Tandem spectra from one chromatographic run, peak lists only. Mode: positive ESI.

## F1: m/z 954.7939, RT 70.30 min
peak_mz	Relative
240.2791	4.6
266.2631	2.8
293.2610	1.6
351.2886	3.1
562.6203	3.5
563.6971	3.0
574.6604	1.9
603.6216	2.6
604.6379	2.4
605.7062	2.4
606.7194	1.9
607.7442	1.6
609.6469	49.8
611.6548	2.0
614.6827	1.6
615.6699	2.9
625.6690	30.3
626.6503	15.2
627.6689	2.3
645.6167	1.6
649.6938	6.9
650.6702	5.2
651.7841	1.7
653.6689	2.8
654.6431	2.2
669.6473	6.7
670.6697	4.2
671.6715	86.3
672.6505	21.4
673.6578	12.6
674.6653	2.2
697.6480	100.0
698.6730	2.5
936.0266	3.6
937.0667	13.6
937.9429	27.4

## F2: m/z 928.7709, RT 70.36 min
peak_mz	Relative
240.2574	2.2
353.2565	5.3
549.6421	3.2
577.5806	8.6
578.6183	3.4
579.6270	4.4
580.6425	6.1
581.6170	3.8
597.5599	3.2
599.5751	59.0
600.5653	6.9
605.6151	2.1
606.7264	2.7
607.6524	2.6
625.5858	19.0
626.6151	3.9
627.6312	4.7
628.6411	6.4
629.6940	4.5
645.6016	3.3
646.7673	2.4
647.5969	100.0
648.5750	11.4
651.6161	5.9
653.7010	2.6
654.6508	5.0
655.7281	4.1
671.5739	20.7
672.6117	45.6
673.6146	78.0
674.5908	10.1
675.6164	4.7
869.6526	4.5
911.1025	4.1
911.8809	29.8
912.8486	14.9

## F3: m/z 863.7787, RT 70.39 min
peak_mz	Relative
95.0852	59.1
112.9731	39.5
205.9527	40.1
303.2272	45.8
313.2507	100.0
313.2772	63.9
314.1089	37.5
453.2789	39.7
551.4850	80.4
692.5248	53.0
827.3900	40.0

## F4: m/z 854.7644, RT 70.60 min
peak_mz	Relative
121.1011	3.4
184.0731	100.0
185.0773	8.9
218.9783	2.8
255.3033	2.6
255.8875	3.9
321.3935	3.0
401.0961	3.7
407.1535	2.8
494.5214	3.2
549.4833	6.3
550.4906	15.5
551.4949	16.4
552.5090	5.8
571.4610	4.2
572.4682	16.0
573.4707	7.0
575.4943	8.6
576.5068	17.3
577.5130	16.3
578.5195	6.8
578.7535	3.1
579.5246	11.4
597.4766	5.5
598.4885	17.3
599.4918	24.6
600.5068	8.5
601.5062	7.2
746.9614	3.6

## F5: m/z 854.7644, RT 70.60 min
peak_mz	Relative
184.1125	4.7
240.2735	4.5
311.3432	5.5
312.3729	3.7
509.5907	33.6
549.6460	3.2
550.6964	3.5
551.7081	5.2
570.5536	3.3
571.5695	21.7
572.6546	57.1
573.5623	22.5
574.5766	13.4
575.6040	7.4
576.6309	5.1
577.6401	3.6
578.6146	3.3
597.6179	49.2
598.6115	100.0
599.5782	44.4
600.6079	36.4
601.6858	14.1
610.6155	10.6
625.8010	4.5
626.6306	9.3
627.6804	5.6
837.7628	7.7
838.8286	42.6

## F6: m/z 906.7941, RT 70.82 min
peak_mz	Relative
184.1059	3.6
561.6343	30.1
573.6182	3.4
599.6479	38.7
600.6481	18.6
601.6317	5.6
609.6406	4.1
621.5751	9.5
622.6511	6.4
623.6497	100.0
624.6354	32.7
625.6475	26.6
626.6486	10.2
627.6768	6.8
649.6483	71.7
650.6583	25.9
651.6611	8.1
889.1329	7.4
889.9337	39.7

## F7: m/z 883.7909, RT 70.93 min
peak_mz	Relative
184.0260	3.7
203.1839	1.7
289.2714	2.2
297.2546	3.4
313.2895	7.4
315.3096	16.8
371.3812	8.3
387.4645	1.9
527.4979	1.6
535.6412	26.5
536.6161	39.7
551.6383	35.3
553.6050	4.1
562.6653	1.6
577.6224	4.4
579.7822	1.5
583.7147	1.5
598.7747	1.6
599.6580	13.1
600.7213	4.2
601.6604	8.9
611.6840	8.6
612.6754	18.3
623.6251	2.7
624.6480	7.7
625.6362	4.6
626.6638	6.4
627.6613	52.7
629.7627	1.5
638.7988	2.3
645.6381	2.0
655.7159	3.8
825.8405	1.5
865.2777	3.1
866.0386	42.8
866.9059	100.0

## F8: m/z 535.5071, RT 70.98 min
peak_mz	Relative
120.9740	17.6
123.0201	21.9
126.9903	9.0
135.0745	18.9
137.0789	17.7
141.0648	12.2
149.0536	16.9
151.0333	12.6
155.0588	16.6
163.0841	17.0
169.1499	16.3
177.1443	12.0
191.1347	10.7
205.2385	12.7
211.2007	13.1
219.1463	23.6
223.1487	9.6
225.1346	39.5
237.1674	21.2
239.2429	8.6
251.1223	12.1
253.2525	11.7
261.2663	12.1
263.2839	25.0
279.2339	25.1
281.2550	46.1
289.3017	42.0
295.2550	21.9
307.2717	100.0
313.2772	10.3
461.4548	16.5
481.5470	50.5
503.1865	10.0
517.5197	59.0
518.5098	11.3
519.2443	15.9

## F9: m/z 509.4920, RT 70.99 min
peak_mz	Relative
109.0398	12.6
111.0988	6.4
113.0353	13.4
123.0560	12.2
125.1277	5.2
126.9662	21.5
137.0328	8.6
139.0883	4.3
141.0776	26.9
151.1584	3.9
155.0393	17.8
165.1051	4.6
169.1146	22.8
183.2235	10.1
193.1709	5.3
197.2098	7.5
211.2323	21.0
225.2455	48.2
229.2537	8.0
235.1967	4.8
239.3020	3.7
241.2845	4.7
253.2928	18.4
263.3265	45.6
269.2412	39.3
280.2394	3.6
281.2363	100.0
309.2843	5.5
451.1099	29.8
451.9583	6.5
453.4263	4.7
454.7308	8.4
473.6558	7.0
474.4439	3.6
491.3695	49.3
492.4760	13.5

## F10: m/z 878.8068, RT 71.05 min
peak_mz	Relative
537.7507	1.5
549.6917	1.4
550.6213	2.5
551.6824	1.5
565.7125	2.5
566.7460	1.3
577.6872	38.7
578.6814	100.0
579.6260	79.7
580.5571	1.1
603.6945	13.1
604.6893	40.9
605.6655	37.3
606.6392	1.3
607.6840	1.0
633.7024	1.0
819.8622	3.4
860.8788	7.2
861.8943	24.9

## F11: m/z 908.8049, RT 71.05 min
peak_mz	Relative
95.0855	3.1
109.1006	2.8
123.1163	1.9
124.9997	3.0
184.0734	100.0
185.0774	4.6
186.0779	1.7
206.0549	1.6
213.9287	1.1
213.9426	1.1
248.8815	1.3
265.2521	3.7
305.2422	1.5
311.2366	7.9
312.2420	3.7
315.8229	1.5
458.8643	1.3
526.7209	1.5
565.9448	1.3
579.5388	2.2
580.5416	4.4
595.6448	1.4
601.5145	1.9
602.5272	2.0
603.5350	21.2
604.5383	11.9
619.2597	1.1
623.4905	2.1
625.5167	22.0
626.5195	14.9
650.5168	2.7
651.5270	3.5

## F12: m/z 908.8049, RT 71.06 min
peak_mz	Relative
240.2703	3.2
241.2176	2.6
311.3143	2.2
313.3581	1.7
561.6211	32.1
562.6481	2.1
563.6594	5.6
579.6616	6.3
580.7015	2.0
587.7257	2.0
589.7451	1.7
597.6757	1.1
602.6997	1.2
603.6736	3.5
604.6676	2.3
609.6724	3.3
611.6319	16.0
613.7087	1.4
622.6391	3.6
623.6802	9.9
624.6148	14.4
625.6354	50.8
626.6364	21.7
627.7357	1.2
635.6592	1.3
637.7375	2.5
649.6169	18.0
650.6636	41.5
651.6280	61.2
652.5971	3.9
653.7004	1.2
809.9364	1.0
873.9978	1.4
889.9427	1.6
891.8676	100.0

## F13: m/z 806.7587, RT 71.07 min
peak_mz	Relative
103.0487	1.5
124.9997	5.9
134.1217	1.7
146.9088	1.9
177.1590	1.6
184.0735	100.0
185.0769	20.6
186.0776	7.2
257.2941	1.6
267.2682	10.7
268.2728	5.2
296.3275	3.7
358.9677	1.6
405.9156	1.6
424.4435	1.7
714.4546	1.8

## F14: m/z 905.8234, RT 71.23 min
peak_mz	Relative
576.6337	1.1
577.6668	2.3
578.6916	1.5
579.6304	1.1
601.6650	2.4
602.7225	1.0
603.6841	12.0
604.6744	54.3
605.6632	100.0
606.6456	74.5
607.6146	1.8
621.6361	2.9
631.7436	1.6
632.7289	2.3
633.8134	1.6
634.7865	1.2
649.6790	3.4
871.0353	1.5
888.0532	5.9
888.9504	32.4

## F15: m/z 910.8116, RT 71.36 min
peak_mz	Relative
241.2113	2.5
287.2589	1.4
293.2507	1.2
294.3129	1.3
311.2037	3.1
312.3213	4.2
313.2709	2.3
339.3647	1.5
340.2592	1.5
563.6172	38.5
564.6094	100.0
565.5859	81.1
579.6422	3.1
605.6488	2.1
606.6674	2.0
609.5855	3.7
610.5657	10.7
611.5679	14.2
623.4491	1.5
624.5427	2.7
625.6055	13.2
626.5854	24.4
627.5894	30.4
628.5414	3.7
629.6609	1.7
636.6523	1.7
637.7255	2.2
650.6100	3.8
651.5838	12.5
652.6212	39.5
653.6171	47.6
654.6805	2.5
875.7903	1.7
891.9830	1.7
893.0344	8.7
893.8356	87.5

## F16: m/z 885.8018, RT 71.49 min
peak_mz	Relative
241.2552	2.6
289.2194	7.4
313.3452	3.2
341.3359	3.8
345.2136	5.3
509.5582	1.8
527.6220	7.6
535.5332	3.4
536.5851	6.6
537.6198	21.4
538.5749	32.5
539.5732	5.7
540.6938	3.5
545.5486	4.4
555.5872	3.2
563.6644	2.9
564.6002	3.9
573.6950	2.1
579.6279	14.8
600.6400	3.8
601.6045	70.2
602.6014	6.9
603.6034	20.5
605.6937	3.7
611.5993	9.0
612.6894	17.6
614.6478	3.0
617.5432	2.3
625.6784	3.9
626.6033	11.5
627.5960	20.0
628.6170	20.4
629.6351	29.5
867.1460	3.6
867.9269	41.4
868.8582	100.0

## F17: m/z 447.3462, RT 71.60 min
peak_mz	Relative
83.0835	2.0
85.0624	22.0
99.0635	15.2
141.0770	75.0
148.9835	6.5
167.0519	1.3
286.8138	1.3
287.7667	2.8
289.1138	100.0
307.1939	29.7
429.4765	5.4
430.4473	1.2
431.2790	1.5

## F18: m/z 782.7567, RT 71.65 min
peak_mz	Relative
101.0591	4.1
123.1177	4.5
125.0009	4.9
146.9818	13.5
184.0733	100.0
241.7608	3.7
273.7616	3.2
304.0306	3.8
326.8800	3.2
347.0468	3.7
415.0926	3.9
738.1373	4.0
746.1934	3.7

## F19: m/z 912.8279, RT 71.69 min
peak_mz	Relative
297.3148	1.0
313.3586	1.3
315.2734	5.5
341.2791	1.1
371.3859	2.3
563.6053	11.4
564.6249	32.9
565.6337	27.5
579.6012	7.1
580.6754	3.7
590.7043	1.2
591.6467	1.5
611.6630	2.6
612.6165	12.6
613.6357	12.3
626.6202	1.3
627.6435	7.5
628.6080	6.4
629.7512	2.6
638.7231	1.0
639.6974	1.8
640.7138	1.0
652.6373	3.9
653.6173	6.2
654.7249	1.4
655.6337	7.1
656.6177	4.0
893.9431	3.0
895.2037	16.9
895.8990	100.0

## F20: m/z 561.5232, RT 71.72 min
peak_mz	Relative
121.0073	9.5
123.0171	14.1
125.0396	5.7
135.0338	17.9
137.0581	10.3
149.1083	11.3
151.0812	9.7
163.1049	12.7
165.1824	7.3
177.1088	10.7
179.1687	6.2
181.1730	3.7
191.1399	11.4
193.1706	7.2
205.2382	10.6
209.1943	4.4
219.1859	11.1
223.2525	4.0
225.2099	3.7
233.2420	5.5
237.2435	8.9
247.2357	4.3
249.2816	2.7
251.2286	2.8
261.3237	4.9
263.2879	7.0
277.3093	3.9
279.3002	9.0
281.3095	2.9
289.3081	53.8
293.2719	4.1
295.2692	13.0
307.3204	100.0
323.3385	5.8
487.4176	2.5
543.6241	67.5

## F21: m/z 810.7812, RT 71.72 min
peak_mz	Relative
112.8506	5.2
164.1212	5.3
176.0573	5.5
184.0733	100.0
207.1235	5.3
262.8993	6.4
290.7775	5.7
337.1473	5.5
343.2910	4.9
374.2300	6.0
424.9392	6.0
537.4902	20.0
551.5102	10.7
626.4838	4.7

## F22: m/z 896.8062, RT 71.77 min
peak_mz	Relative
95.0852	21.0
105.0567	17.2
115.0909	18.0
184.0732	100.0
194.8663	17.0
210.0707	13.9
223.8767	19.3
236.1042	18.3
314.2535	24.0
315.2569	16.4
474.9060	13.3
551.4971	20.9
552.8156	16.0

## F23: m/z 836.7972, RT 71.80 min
peak_mz	Relative
183.9594	4.6
339.3427	1.6
421.3652	2.3
474.6681	4.5
476.4935	4.5
483.7125	1.9
509.0923	2.1
509.7757	1.6
523.4802	8.3
525.7099	1.7
535.6332	17.8
536.6127	12.9
537.5551	55.1
538.6876	15.6
539.6177	10.1
549.5922	20.4
550.6843	5.1
551.6123	39.1
553.6841	4.0
561.7546	9.0
562.6457	28.5
563.5810	100.0
564.5923	25.9
565.6907	43.5
577.7026	36.2
579.5344	5.9
587.7536	1.8
590.6658	3.3
591.6470	22.6
762.7097	1.6
776.7945	2.7
780.7691	2.2
817.9246	4.5
819.1883	27.0
819.8867	50.7
820.4981	2.0

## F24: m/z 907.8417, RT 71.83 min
peak_mz	Relative
577.6454	7.6
578.6743	17.7
579.6434	28.5
580.6426	18.0
603.6995	5.0
604.6963	22.8
605.6978	57.0
606.6899	87.2
607.6804	100.0
608.6668	70.1
609.7136	1.3
625.7511	1.4
631.7210	2.4
632.7151	8.1
633.7012	19.1
634.6789	17.0
873.0400	1.4
889.9735	5.2
890.9451	38.4

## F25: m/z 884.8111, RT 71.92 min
peak_mz	Relative
573.6038	6.1
577.6103	8.8
578.6573	5.8
579.6439	6.7
580.6671	4.4
599.6357	100.0
600.6393	62.2
601.6389	66.1
602.6489	37.5
605.6620	7.0
606.7582	5.3
627.6543	77.5
628.6557	49.2

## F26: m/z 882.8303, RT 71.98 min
peak_mz	Relative
183.9940	5.0
313.2343	3.1
551.6293	10.7
552.6315	15.7
553.6986	4.8
554.5772	5.0
555.6055	2.5
577.5932	6.7
578.6101	20.7
579.6013	69.2
580.5873	97.9
581.6058	100.0
582.5941	68.9
583.5966	41.4
598.7590	1.4
599.5620	27.1
600.5771	1.4
601.5732	19.8
605.5619	5.5
606.6259	16.4
607.6273	47.8
608.6218	68.2
609.6286	49.1
610.7521	1.2
611.5834	2.4
612.6545	3.3
625.7456	2.5
626.6343	4.5
627.5863	22.5
628.6334	1.4
636.7007	1.2
637.6385	1.1
640.5912	2.1
863.9382	1.5
864.8931	3.9
865.8599	21.4

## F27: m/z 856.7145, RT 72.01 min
peak_mz	Relative
183.9964	100.0
551.6504	1.9
552.7303	2.7
553.6969	2.7
554.7192	3.9
555.6801	1.3
573.6371	1.8
574.7586	1.5
581.6613	2.8
582.6845	5.0
583.7517	2.3
592.6119	3.0
599.6937	6.2
600.6158	2.6
796.8404	1.1
798.1345	1.2
798.9598	1.1
838.0166	4.4
838.9789	6.0
839.8035	2.2

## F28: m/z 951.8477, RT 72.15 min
peak_mz	Relative
313.2440	5.0
577.6436	5.0
603.5243	14.7
604.6611	22.4
605.6157	42.1
606.6351	58.1
612.7225	3.6
621.7103	7.5
625.6511	6.3
626.7047	4.2
627.6870	4.2
629.7872	3.7
639.6821	8.1
640.7141	11.1
650.6893	6.7
651.6023	16.2
652.5887	20.8
653.6254	11.9
654.5715	11.2
655.5840	3.8
665.6205	5.8
666.6320	6.3
667.6652	19.1
668.6130	27.9
669.5984	28.2
670.5051	9.0
678.6879	6.0
679.7057	5.1
680.7115	7.7
694.6317	4.8
695.5710	9.2
839.8962	4.4
916.9069	5.2
933.3474	7.5
934.1203	39.3
934.9017	100.0

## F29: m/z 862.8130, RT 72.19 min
peak_mz	Relative
240.2693	16.5
241.2346	10.7
242.2864	2.9
267.3254	2.2
492.7645	1.2
535.5342	2.9
538.7162	1.8
549.6618	3.1
551.7778	1.7
561.6746	3.4
563.6097	80.0
565.7269	3.9
566.6875	1.2
575.5214	6.1
576.6434	7.9
577.6631	39.8
578.6349	28.7
579.6624	22.1
580.7967	4.0
589.6172	100.0
590.3200	2.0
591.6260	5.2
594.8859	3.4
603.6083	22.2
604.6357	72.7
605.6588	84.5
606.8054	3.3
617.7374	2.4
705.8911	1.0
802.6407	1.1
827.8610	1.9
844.2462	4.8
845.2335	11.2
845.9360	65.0

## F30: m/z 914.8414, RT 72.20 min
peak_mz	Relative
289.2543	2.9
314.3001	1.4
345.3940	1.5
555.6057	1.2
563.6121	2.2
564.6807	7.0
565.6890	13.6
566.6896	22.6
567.7029	23.6
587.7347	1.6
593.7339	2.3
607.6896	2.0
608.7330	2.8
611.6577	2.9
612.6783	6.6
613.6367	7.1
614.6750	2.9
615.7076	3.4
626.6544	2.2
627.6745	2.5
628.6562	2.6
629.6633	8.3
630.6903	9.1
631.6812	4.0
633.7051	2.5
639.7081	2.0
640.7052	5.6
641.7781	8.1
654.6977	3.2
655.6812	3.3
656.7065	1.5
657.7196	3.6
658.7780	1.5
896.1995	4.9
897.1531	15.3
897.9775	100.0

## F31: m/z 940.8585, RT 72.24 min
peak_mz	Relative
313.2388	1.2
315.2745	4.7
316.2638	1.2
341.3481	1.2
371.3724	2.1
565.5942	1.3
579.4766	1.5
581.6630	1.3
591.6497	9.9
592.6320	28.9
593.6362	28.9
607.6160	4.9
608.7615	2.0
612.6272	3.3
613.6031	3.7
627.6015	2.3
639.6180	4.4
640.6434	8.0
641.6478	10.6
652.5940	3.0
653.6277	3.3
654.6708	2.0
655.6578	15.9
656.6506	8.0
657.6187	1.7
659.7449	1.3
666.7138	1.2
681.7343	1.8
683.5909	2.6
684.7361	1.4
880.8308	1.2
905.9636	1.1
921.9402	6.8
923.0575	14.2
923.8896	100.0
924.7997	1.2

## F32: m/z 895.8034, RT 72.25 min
peak_mz	Relative
295.1904	2.8
313.2439	14.9
369.3027	4.7
371.3148	2.1
537.6315	1.5
563.5805	5.4
565.6129	100.0
566.5495	2.6
567.6097	1.4
578.6056	1.7
579.6656	4.1
580.5671	4.4
581.6299	4.6
582.7245	2.5
591.6431	3.9
592.6039	10.2
593.5808	17.6
594.6153	14.3
595.6160	8.4
596.6066	4.4
606.6328	5.3
607.6194	10.0
608.6177	6.8
610.5927	1.6
611.6024	29.3
613.6176	2.6
620.6354	2.9
621.6287	6.3
622.6445	4.2
625.5822	8.4
627.6167	6.2
639.6013	24.8
653.6030	12.3
655.6277	10.3
877.7780	10.3
878.8724	3.2

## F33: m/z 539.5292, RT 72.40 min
peak_mz	Relative
141.1289	1.8
169.1192	1.0
170.1479	1.2
225.2209	1.7
281.2997	3.5
282.3073	5.7
283.3461	2.8
298.3512	1.3
300.3650	93.1
301.3535	100.0
521.4415	1.4

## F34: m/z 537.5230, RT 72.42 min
peak_mz	Relative
99.0775	14.0
111.0707	4.4
113.1432	11.3
123.0999	5.1
125.0807	1.6
127.1135	19.4
137.1250	7.4
141.0774	20.3
151.1621	2.3
155.1103	34.6
165.1542	2.7
169.1149	27.9
183.2099	5.7
197.2016	2.2
211.1882	4.0
225.1451	41.6
225.8604	1.1
239.2681	6.1
252.3180	1.2
253.2998	3.3
257.2962	7.8
263.2511	25.0
269.2922	4.9
281.2636	100.0
295.2881	2.0
297.2851	34.4
298.2472	1.8
313.2339	1.4
338.2764	1.5
399.4393	3.6
477.7169	1.0
504.2032	1.5
519.4225	1.8
520.3629	4.5

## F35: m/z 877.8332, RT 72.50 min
peak_mz	Relative
550.4999	1.6
552.4122	2.2
575.5486	2.8
576.6056	6.3
577.5758	45.0
578.5774	100.0
579.6182	3.3
580.5909	2.7
590.5998	1.3
603.5751	22.9
604.6093	43.4
605.6220	2.1
606.6815	6.1
819.8253	1.4
859.8092	3.4
860.8149	20.3

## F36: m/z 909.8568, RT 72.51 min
peak_mz	Relative
313.2143	1.4
551.6633	1.9
552.5870	2.1
553.6157	2.7
554.6334	1.6
577.5900	4.2
578.6033	8.0
579.5834	23.1
580.5827	16.4
581.5888	10.5
582.6064	7.3
605.6703	12.5
606.6204	50.2
607.6076	100.0
608.5949	85.3
609.5941	35.3
610.6071	26.2
625.5403	2.4
627.6120	1.6
633.5830	1.6
634.6369	10.4
635.6300	19.1
636.6283	18.0
639.6522	1.6
653.6251	1.3
663.6668	1.3
891.9276	3.5
892.8923	15.3

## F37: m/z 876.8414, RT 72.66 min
peak_mz	Relative
549.5607	2.8
563.6239	3.9
575.6131	6.1
577.6220	100.0
579.6453	3.2
589.6566	2.0
591.6736	3.3
603.6168	50.4
605.6595	4.6
617.7369	1.3
631.7376	1.5
859.1149	1.7
859.8960	19.8

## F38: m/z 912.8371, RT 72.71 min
peak_mz	Relative
268.2833	12.9
296.3448	2.7
341.3367	1.7
565.5915	4.7
591.6164	2.3
599.5728	19.9
627.6077	100.0
628.6357	3.8
629.6035	3.4
630.6559	1.2
655.6420	23.1
656.6771	1.3
895.2396	2.3
895.9119	11.0

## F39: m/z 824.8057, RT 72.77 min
peak_mz	Relative
97.1010	3.7
109.1006	6.5
114.0395	4.0
117.0941	4.1
117.1438	4.3
123.1178	4.8
126.9154	4.0
136.8577	5.2
147.8120	4.4
150.1588	4.3
167.1183	4.1
175.1114	6.6
184.0733	100.0
238.1317	3.8
258.8592	4.5
386.1051	3.9
445.2379	4.3
488.9140	4.6
523.4631	5.2
524.4775	4.6
551.5003	41.4
579.5331	8.5
606.4032	4.9

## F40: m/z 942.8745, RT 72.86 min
peak_mz	Relative
592.7185	2.6
593.7194	12.5
594.7232	31.8
595.7166	25.7
612.6889	1.7
613.7606	1.9
620.8048	2.8
621.7118	2.6
626.7316	1.6
627.6948	1.4
628.6841	1.0
629.7589	1.0
639.7745	2.2
640.7133	6.8
641.7601	8.1
643.7677	2.5
654.6697	3.6
655.7335	3.6
657.7780	2.4
659.7769	1.1
667.7415	1.1
668.7654	4.2
669.7597	4.9
683.7803	1.0
924.1315	2.1
925.2825	15.2
926.0063	100.0

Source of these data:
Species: Homo sapiens
Mass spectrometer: LTQ Orbitrap Velos
Study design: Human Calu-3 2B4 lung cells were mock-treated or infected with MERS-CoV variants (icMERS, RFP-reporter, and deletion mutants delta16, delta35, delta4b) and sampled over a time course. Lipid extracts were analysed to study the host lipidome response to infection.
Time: 24 hours
Treatment: icMERS-CoV infection
Material: Calu-3 2B4 cells
Method: lipidomics, positive mode
Study: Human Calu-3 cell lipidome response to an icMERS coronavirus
